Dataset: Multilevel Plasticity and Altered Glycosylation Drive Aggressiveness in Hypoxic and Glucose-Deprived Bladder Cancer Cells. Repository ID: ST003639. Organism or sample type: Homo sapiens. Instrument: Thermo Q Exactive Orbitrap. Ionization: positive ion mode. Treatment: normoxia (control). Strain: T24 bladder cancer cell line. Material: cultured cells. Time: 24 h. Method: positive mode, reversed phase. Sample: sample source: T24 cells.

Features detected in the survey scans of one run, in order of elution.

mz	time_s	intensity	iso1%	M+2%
129.0533	293	5.8e4	-	-
362.3261	294	1.9e5	-	-
129.1104	294	1.1e5	-	-
126.0914	294	1.1e5	-	-
83.5177	294	1.0e5	-	-
290.2687	294	1.0e5	-	-
537.1654	294	7.1e4	-	-
136.0163	295	1.8e5	-	-
113.9700	295	1.2e5	-	-
154.9837	295	1.1e5	-	-
417.8461	295	1.1e5	-	-
269.9209	295	1.1e5	-	-
258.8967	295	1.0e5	-	-
136.0305	295	8.5e4	-	-
186.2216	295	6.5e4	-	-
299.9229	296	1.3e5	-	-
113.9597	296	1.2e5	-	-
261.1095	296	9.5e4	-	-
105.0339	296	7.7e4	-	-
149.1172	296	7.5e4	-	-
199.1804	298	1.8e5	-	-
110.0604	298	9.3e4	-	-
165.0509	298	8.2e4	-	-
140.4882	298	6.4e4	-	-
149.0598	298	6.3e4	-	-
317.1146	299	3.1e5	22	-
162.9736	299	1.2e5	-	-
134.0966	299	8.4e4	-	-
123.0918	299	6.5e4	-	-
267.0788	300	1.3e5	-	-
326.9205	301	1.1e5	-	-
167.1430	301	8.8e4	-	-
89.5103	301	7.9e4	-	-
196.0039	301	7.5e4	-	-
289.9267	301	7.2e4	-	-
117.0912	301	7.0e4	-	-
125.9486	301	6.6e4	-	-
102.0068	301	6.0e4	-	-
148.4744	303	7.4e4	-	-
162.0994	303	6.4e4	-	-
91.0548	303	6.3e4	-	-
103.0951	303	5.8e4	-	-
90.0090	304	2.7e5	-	-
113.9600	304	1.2e5	-	-
232.9674	304	9.1e4	-	-
104.0090	304	7.0e4	-	-
186.9811	304	6.3e4	-	-
131.0857	304	6.2e4	-	-
136.0640	305	1.9e5	-	-
100.0148	305	1.5e5	-	-
155.0413	305	1.3e5	-	-
224.0116	305	1.3e5	-	-
243.9215	305	1.2e5	-	-
157.0833	305	1.1e5	-	-
136.0047	305	9.6e4	-	-
110.0511	305	7.7e4	-	-
225.0290	305	7.3e4	-	-
126.0241	305	6.8e4	-	-
183.0509	305	6.2e4	-	-
114.1240	305	6.0e4	-	-
148.1120	305	5.6e4	-	-
140.0018	306	2.4e5	-	-
115.9641	306	2.0e5	-	-
108.0009	306	9.9e4	-	-
90.0749	306	7.0e4	-	-
110.1048	306	6.8e4	-	-
295.9683	306	6.2e4	-	-
153.0328	308	2.7e5	-	-
181.0284	308	2.0e5	-	-
219.9724	308	1.4e5	-	-
128.5139	308	1.1e5	-	-
90.0919	308	9.5e4	-	-
191.9775	308	9.1e4	-	-
205.9716	308	8.2e4	-	-
215.1251	308	8.1e4	-	-
102.0618	308	5.2e4	-	-
154.9842	309	1.3e5	-	-
154.9400	309	1.1e5	-	-
190.1589	309	7.0e4	-	-
189.1103	309	6.8e4	-	-
170.9850	310	2.1e5	-	-
197.0371	310	1.0e5	-	-
98.5157	310	8.5e4	-	-
610.1828	310	8.2e4	-	-
83.0862	310	7.3e4	-	-
140.1149	310	6.4e4	-	-
189.1637	310	6.2e4	-	-
101.0795	310	6.2e4	-	-
148.4745	310	5.9e4	-	-
175.1117	310	5.8e4	-	-
136.0645	311	1.8e5	-	-
256.2632	311	1.0e5	-	-
249.9385	311	8.8e4	-	-
163.9906	311	6.9e4	-	-
149.0598	311	6.1e4	-	-
74.5313	311	5.7e4	-	-
119.0494	313	1.4e5	-	-
179.1430	313	8.2e4	-	-
181.1586	313	6.7e4	-	-
184.0732	314	1.2e5	-	-
240.0994	314	9.6e4	-	-
149.0295	314	7.3e4	-	-
237.1847	314	7.0e4	-	-
123.0917	314	6.8e4	-	-
125.9913	314	6.1e4	-	-
266.1515	315	2.8e5	-	-
135.9790	315	1.8e5	-	-
193.1587	315	1.4e5	-	-
211.1692	315	1.3e5	-	-
154.9382	315	1.2e5	-	-
240.1173	315	1.2e5	-	-
113.9316	315	1.2e5	-	-
318.0772	315	1.2e5	-	-
84.0120	315	9.5e4	-	-
288.2894	315	9.0e4	-	-
137.0000	315	8.9e4	-	-
175.1480	315	7.5e4	-	-
125.9486	315	6.6e4	-	-
205.0172	315	5.4e4	-	-
102.0068	315	5.0e4	-	-
234.2039	317	7.8e4	-	-
401.8739	317	7.1e4	-	-
379.0835	317	6.5e4	-	-
214.2528	318	1.3e5	-	-
109.0764	318	8.7e4	-	-
190.1588	318	6.9e4	-	-
242.2840	319	1.9e5	-	-
154.9965	319	1.5e5	-	-
136.0379	319	1.2e5	-	-
143.0489	319	8.2e4	-	-
113.9765	319	8.1e4	-	-
155.0098	319	7.6e4	-	-
206.1174	319	5.5e4	-	-
114.0958	319	5.4e4	-	-
115.9643	320	1.9e5	-	-
123.0442	320	1.5e5	-	-
98.5157	320	8.3e4	-	-
230.2477	322	3.0e5	-	-
181.1222	322	1.6e5	-	-
239.1640	322	1.4e5	-	-
329.9327	322	9.3e4	-	-
136.0308	322	7.9e4	-	-
140.4882	322	5.6e4	-	-
196.0168	323	3.0e5	-	-
183.1379	323	6.9e4	-	-
159.1167	323	6.4e4	-	-
135.1170	324	1.2e5	-	-
108.0448	324	9.5e4	-	-
269.1338	325	1.9e5	-	-
324.4758	325	1.5e5	-	-
269.6051	325	1.4e5	-	-
298.1044	325	1.3e5	-	-
247.1032	325	1.1e5	-	-
624.1526	325	1.1e5	-	-
272.6532	325	7.3e4	-	-
129.0529	325	5.6e4	-	-
281.5917	327	3.0e5	31	-
247.6015	327	2.9e5	-	-
248.6208	327	2.6e5	-	-
302.1038	327	2.5e5	-	-
539.2051	327	2.3e5	-	-
451.2615	327	2.3e5	-	-
317.5788	327	2.2e5	-	-
261.1453	327	2.1e5	-	-
309.5925	327	2.1e5	-	-
288.6280	327	2.1e5	-	-
446.2851	327	1.8e5	-	-
508.2518	327	1.3e5	-	-
184.0731	327	1.3e5	-	-
493.6984	327	1.1e5	-	-
312.0290	327	1.1e5	-	-
452.2556	327	1.0e5	-	-
319.1512	327	1.0e5	-	-
273.6029	327	8.8e4	-	-
229.0681	327	8.7e4	-	-
297.5637	327	7.6e4	-	-
484.2403	327	7.5e4	-	-
348.5454	328	1.9e5	-	-
640.1250	328	9.8e4	-	-
280.6419	328	9.2e4	-	-
195.1743	329	7.3e4	-	-
211.1328	329	6.6e4	-	-
272.2218	331	2.2e5	-	-
254.2112	331	2.0e5	-	-
207.1743	332	1.9e5	-	-
223.1691	332	1.0e5	-	-
154.9849	332	9.3e4	-	-
111.5412	332	8.0e4	-	-
107.0707	332	6.4e4	-	-
147.0344	333	5.9e4	-	-
115.9642	334	2.1e5	-	-
258.8968	334	9.0e4	-	-
158.9487	334	7.1e4	-	-
143.0488	334	6.5e4	-	-
154.9836	336	1.1e5	-	-
109.9895	336	8.0e4	-	-
125.9486	336	6.1e4	-	-
413.2658	336	5.2e4	-	-
113.9599	337	9.8e4	-	-
255.1581	337	8.9e4	-	-
295.9683	337	7.9e4	-	-
240.1804	337	7.2e4	-	-
104.0091	337	6.5e4	-	-
150.9510	337	6.1e4	-	-
143.0106	337	6.0e4	-	-
266.2323	338	2.5e5	-	-
117.0912	338	1.1e5	-	-
255.2140	338	1.0e5	-	-
128.5139	338	1.0e5	-	-
205.9716	338	8.6e4	-	-
112.0066	338	8.3e4	-	-
287.1616	338	8.0e4	-	-
233.9665	338	7.9e4	-	-
164.5934	338	7.8e4	-	-
131.0857	338	6.8e4	-	-
74.5313	338	6.7e4	-	-
112.9562	338	6.2e4	-	-
135.1016	338	6.1e4	-	-
416.8493	338	5.9e4	-	-
276.8964	338	5.8e4	-	-
167.9819	338	5.6e4	-	-
297.9256	338	5.4e4	-	-
284.9477	338	5.2e4	-	-
113.9665	339	2.4e5	-	-
90.0090	339	2.3e5	-	-
115.1120	339	2.2e5	-	-
329.9327	339	8.6e4	-	-
260.9242	339	8.3e4	-	-
126.0054	339	7.7e4	-	-
318.8862	339	6.8e4	-	-
175.1117	339	6.5e4	-	-
215.9932	339	6.2e4	-	-
129.1274	339	6.1e4	-	-
289.9266	339	6.1e4	-	-
91.0548	339	6.0e4	-	-
281.1649	341	8.9e4	-	-
299.9128	341	7.1e4	-	-
206.1175	341	5.6e4	-	-
114.0956	341	5.4e4	-	-
200.9957	342	2.0e5	-	-
285.1670	342	1.2e5	-	-
269.9210	342	9.9e4	-	-
610.1828	342	7.6e4	-	-
225.1094	342	7.5e4	-	-
101.0795	342	7.2e4	-	-
158.9613	342	5.8e4	-	-
115.9642	343	1.9e5	-	-
215.1251	343	1.0e5	-	-
98.5156	343	9.8e4	-	-
232.9674	343	9.8e4	-	-
111.0098	343	7.4e4	-	-
110.0511	343	7.2e4	-	-
126.0242	343	6.6e4	-	-
258.2790	345	3.0e5	-	-
136.0384	345	7.4e4	-	-
83.0152	345	7.2e4	-	-
141.9646	345	6.3e4	-	-
299.1825	346	1.1e5	-	-
102.0618	346	5.7e4	-	-
171.1379	347	2.7e5	-	-
417.8461	347	1.1e5	-	-
241.0681	347	7.7e4	-	-
103.0323	347	4.9e4	-	-
340.2301	348	8.3e4	-	-
118.0472	348	7.7e4	-	-
160.9868	348	6.2e4	-	-
129.1274	348	5.5e4	-	-
265.1220	350	2.1e5	-	-
72.0451	350	1.5e5	-	-
240.0678	350	7.3e4	-	-
149.0292	350	5.7e4	-	-
445.1194	350	5.1e4	-	-
280.0975	351	1.0e5	-	-
129.0529	351	5.9e4	-	-
154.4857	352	8.9e4	-	-
153.0544	352	5.4e4	-	-
114.1241	352	5.1e4	-	-
115.9643	354	2.2e5	-	-
154.9962	354	1.5e5	-	-
113.9687	354	1.0e5	-	-
149.1172	354	6.9e4	-	-
138.0912	354	5.5e4	-	-
173.1729	354	5.3e4	-	-
143.0107	354	5.3e4	-	-
155.0428	355	9.2e4	-	-
113.9602	355	7.9e4	-	-
183.1380	355	6.6e4	-	-
180.0444	355	6.4e4	-	-
93.0704	355	5.1e4	-	-
115.9578	355	5.0e4	-	-
272.9196	356	7.7e4	-	-
149.9527	356	7.3e4	-	-
125.9487	356	6.4e4	-	-
181.1586	356	6.2e4	-	-
154.1226	356	6.0e4	-	-
114.0874	356	4.5e4	-	-
94.0656	357	2.9e5	-	-
135.9794	357	1.8e5	-	-
157.0834	357	1.3e5	-	-
154.9387	357	1.1e5	-	-
113.9316	357	1.0e5	-	-
109.0845	357	6.8e4	-	-
186.1853	357	6.1e4	-	-
317.1147	359	3.0e5	-	-
94.5473	359	1.5e5	-	-
141.0508	359	1.4e5	-	-
200.0831	359	1.1e5	-	-
453.3682	359	9.9e4	-	-
154.9847	359	8.8e4	-	-
113.9692	359	8.4e4	-	-
282.2789	360	1.4e5	-	-
223.9883	360	1.1e5	-	-
298.9253	360	6.0e4	-	-
149.0167	361	1.1e5	-	-
253.1797	361	6.6e4	-	-
177.0910	361	6.3e4	-	-
121.9663	361	4.9e4	-	-
163.5147	364	2.4e5	-	-
179.5395	364	1.8e5	-	-
158.0363	364	1.7e5	-	-
164.0630	364	1.4e5	-	-
166.0225	364	1.2e5	-	-
163.0162	364	1.1e5	-	-
322.0238	364	9.8e4	-	-
135.0155	364	9.8e4	-	-
160.5438	364	9.2e4	-	-
452.9786	364	8.4e4	-	-
109.9895	364	8.2e4	-	-
163.9906	364	7.7e4	-	-
150.0472	364	7.3e4	-	-
127.9821	364	5.7e4	-	-
283.0753	364	5.6e4	-	-
91.0281	365	3.0e5	-	-
147.5397	365	1.5e5	-	-
348.0751	365	1.5e5	-	-
192.5652	365	1.4e5	-	-
144.0208	365	1.2e5	-	-
86.0606	365	9.6e4	-	-
401.8740	365	7.4e4	-	-
103.0323	365	6.7e4	-	-
127.9539	365	6.5e4	-	-
115.9642	366	2.2e5	-	-
191.9775	366	7.2e4	-	-
205.0171	366	6.6e4	-	-
134.0602	366	5.9e4	-	-
112.9562	366	5.2e4	-	-
182.9917	368	1.5e5	-	-
243.0836	368	1.2e5	-	-
125.9911	368	6.6e4	-	-
131.0857	368	6.3e4	-	-
528.4986	368	5.7e4	-	-
214.9174	369	1.8e5	-	-
209.1535	369	1.8e5	-	-
239.1640	369	9.3e4	-	-
167.9819	369	6.8e4	-	-
302.9137	369	6.7e4	-	-
158.9487	369	6.6e4	-	-
125.9815	369	5.5e4	-	-
90.0090	370	1.9e5	-	-
124.0438	370	1.7e5	-	-
198.9783	370	1.3e5	-	-
113.9965	370	9.3e4	-	-
399.7699	370	7.5e4	-	-
415.2110	370	6.5e4	-	-
110.0512	370	6.4e4	-	-
126.0241	370	6.2e4	-	-
241.0682	370	6.1e4	-	-
74.0329	370	5.3e4	-	-
99.0142	371	2.8e5	-	-
372.3105	371	2.3e5	-	-
136.0642	371	1.8e5	-	-
98.5157	371	1.1e5	-	-
155.0417	371	9.7e4	-	-
205.1587	371	6.2e4	-	-
183.0511	371	5.0e4	-	-
136.0382	373	1.1e5	-	-
101.9847	374	9.6e4	-	-
80.0253	374	7.2e4	-	-
108.0009	374	7.2e4	-	-
90.0749	374	7.1e4	-	-
228.1958	374	6.2e4	-	-
135.1017	374	5.4e4	-	-
404.3367	374	5.3e4	-	-
288.9066	374	4.8e4	-	-
206.1175	375	7.4e4	-	-
145.9853	375	7.0e4	-	-
154.9775	375	5.9e4	-	-
333.1095	377	3.0e5	-	-
251.0000	377	2.9e5	-	-
348.9898	377	1.8e5	-	-
252.9971	377	1.8e5	-	-
350.9867	377	1.6e5	-	-
295.1538	377	1.6e5	-	-
301.1618	377	1.2e5	-	-
366.9609	377	1.1e5	-	-
364.9639	377	1.1e5	-	-
98.9846	377	1.1e5	-	-
258.2791	377	8.2e4	-	-
174.9921	377	7.8e4	-	-
166.0644	377	5.9e4	-	-
